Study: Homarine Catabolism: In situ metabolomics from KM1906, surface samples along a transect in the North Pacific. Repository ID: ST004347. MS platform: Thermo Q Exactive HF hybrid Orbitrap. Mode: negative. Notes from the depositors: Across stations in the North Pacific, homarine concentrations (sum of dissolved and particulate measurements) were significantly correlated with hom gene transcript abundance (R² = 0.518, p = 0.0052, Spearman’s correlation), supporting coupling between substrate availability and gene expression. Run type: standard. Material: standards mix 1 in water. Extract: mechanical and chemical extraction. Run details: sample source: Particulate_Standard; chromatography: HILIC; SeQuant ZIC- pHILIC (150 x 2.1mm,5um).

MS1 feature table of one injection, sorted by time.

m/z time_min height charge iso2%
201.113 7.33 6.3e4 - -
137.986 7.33 5.1e4 - -
215.009 7.33 4.6e4 - -
298.914 7.34 4.5e4 - -
61.001 7.36 2.4e5 - -
116.071 7.36 2.0e5 - -
104.034 7.36 7.3e4 - -
168.027 7.36 6.4e4 - -
152.034 7.36 4.6e4 - -
61.001 7.37 2.7e5 - -
131.035 7.37 1.2e5 - -
221.154 7.37 7.0e4 - -
238.127 7.37 5.8e4 - -
158.016 7.39 6.8e4 - -
162.959 7.39 6.1e4 - -
198.954 7.39 6.0e4 - -
187.061 7.39 5.4e4 - -
202.108 7.42 1.2e5 - -
199.007 7.42 8.2e4 - -
144.974 7.42 7.7e4 - -
80.916 7.43 9.0e4 - -
227.078 7.45 7.7e4 - -
157.086 7.45 5.4e4 - -
160.097 7.46 1.1e5 - -
178.071 7.48 2.8e5 - -
164.034 7.48 1.0e5 - -
158.118 7.48 8.7e4 - -
93.018 7.48 8.2e4 - -
105.935 7.48 5.6e4 - -
91.021 7.49 3.5e5 - -
157.011 7.49 1.0e5 - -
249.970 7.49 4.8e4 - -
99.044 7.49 4.6e4 - -
88.039 7.49 4.6e4 - -
348.091 7.51 6.1e4 - -
91.029 7.53 3.2e5 - -
132.056 7.53 3.2e5 - -
82.040 7.53 3.0e5 - -
68.013 7.53 2.3e5 - -
65.013 7.53 2.1e5 - -
105.045 7.53 1.6e5 - -
123.055 7.53 1.6e5 - -
148.051 7.53 1.4e5 - -
111.055 7.53 1.4e5 - -
107.024 7.53 1.3e5 - -
114.018 7.53 1.2e5 - -
163.062 7.53 1.2e5 - -
78.918 7.53 7.3e4 - -
187.072 7.53 6.9e4 - -
87.008 7.53 6.9e4 - -
99.019 7.53 6.1e4 - -
134.071 7.53 5.9e4 - -
108.056 7.53 5.9e4 - -
61.027 7.53 5.7e4 - -
82.029 7.54 2.0e5 - -
120.056 7.54 1.8e5 - -
145.051 7.54 1.8e5 - -
86.024 7.54 1.7e5 - -
121.051 7.54 1.4e5 - -
136.051 7.54 1.3e5 - -
81.045 7.54 1.2e5 - -
150.066 7.54 1.1e5 - -
138.066 7.54 9.9e4 - -
110.035 7.54 9.5e4 - -
133.051 7.54 9.2e4 - -
137.035 7.54 7.3e4 - -
129.018 7.54 5.7e4 - -
118.926 7.54 5.4e4 - -
93.019 7.54 5.1e4 - -
173.046 7.54 4.6e4 - -
124.016 7.54 4.5e4 - -
95.024 7.56 1.0e5 - -
204.087 7.56 5.5e4 - -
206.163 7.57 7.3e4 - -
170.027 7.59 7.1e4 - -
165.040 7.59 5.3e4 - -
74.990 7.59 4.6e4 - -
283.630 7.60 6.0e4 - -
99.044 7.60 5.3e4 - -
125.034 7.62 7.8e4 - -
151.039 7.62 6.6e4 - -
269.249 7.62 6.4e4 - -
201.113 7.62 5.9e4 - -
139.937 7.62 5.3e4 - -
141.000 7.63 2.5e5 - -
78.966 7.63 1.9e5 - -
212.134 7.63 1.1e5 - -
238.127 7.63 6.6e4 - -
215.009 7.63 6.5e4 - -
137.986 7.63 6.5e4 - -
99.925 7.63 6.2e4 - -
264.109 7.65 3.0e5 - -
293.891 7.65 6.4e4 - -
88.987 7.65 5.7e4 - -
145.051 7.66 2.3e5 - -
131.035 7.66 1.5e5 - -
118.040 7.66 1.5e5 - -
157.051 7.66 1.3e5 - -
130.040 7.66 1.2e5 - -
122.035 7.66 1.0e5 - -
